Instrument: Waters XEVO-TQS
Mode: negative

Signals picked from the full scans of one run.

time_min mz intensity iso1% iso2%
20.31 310.621 7.3e6 - -
20.31 115.104 6.1e6 - -
20.31 241.930 5.6e6 - -
20.31 326.049 4.6e6 - -
20.35 275.284 5.5e6 - -
20.39 168.755 5.2e6 - -
20.44 140.777 5.6e6 - -
20.44 284.054 4.8e6 - -
20.66 268.882 6.1e6 - -
20.70 310.365 5.6e6 - -
20.70 169.267 5.4e6 - -
20.79 311.133 1.1e7 - -
20.83 269.266 5.7e6 - -
20.83 168.691 5.5e6 - -
20.83 198.781 4.8e6 - -
20.88 221.060 5.6e6 - -
20.92 311.774 5.1e6 - -
20.97 159.152 5.2e6 - -
21.05 274.580 4.6e6 - -
21.05 297.306 4.6e6 - -
21.23 309.661 5.9e6 - -
21.23 154.862 5.4e6 - -
21.23 158.639 5.2e6 - -
21.23 257.039 4.9e6 - -
21.23 309.597 4.7e6 - -
21.36 141.161 4.7e6 - -
21.49 140.905 4.9e6 - -
21.54 137.896 4.8e6 - -
21.62 277.076 4.8e6 - -
21.62 115.168 4.7e6 - -
21.62 196.604 4.6e6 - -
21.67 140.841 4.7e6 - -
21.80 325.601 5.6e6 - -
21.84 339.557 5.1e6 - -
21.84 265.361 4.7e6 - -
21.84 198.909 4.7e6 - -
21.89 312.094 4.6e6 - -
21.93 217.475 5.7e6 - -
21.93 170.740 5.4e6 - -
21.93 141.097 4.9e6 - -
22.11 240.650 4.9e6 - -
22.11 159.088 4.9e6 - -
22.11 289.624 4.6e6 - -
22.28 199.037 4.6e6 - -
22.37 179.382 4.8e6 - -
22.41 186.105 5.6e6 - -
22.55 172.660 4.7e6 - -
22.59 268.114 4.8e6 - -
22.63 277.076 5.4e6 - -
22.68 221.060 5.0e6 - -
22.68 196.668 4.6e6 - -
22.72 220.804 4.9e6 - -
22.85 141.161 5.1e6 - -
23.03 299.098 4.8e6 - -
23.25 135.463 4.7e6 - -
23.42 265.169 4.8e6 - -
23.78 292.761 4.8e6 - -
23.86 119.073 4.6e6 - -
24.00 267.666 4.7e6 - -
24.17 221.124 4.7e6 - -
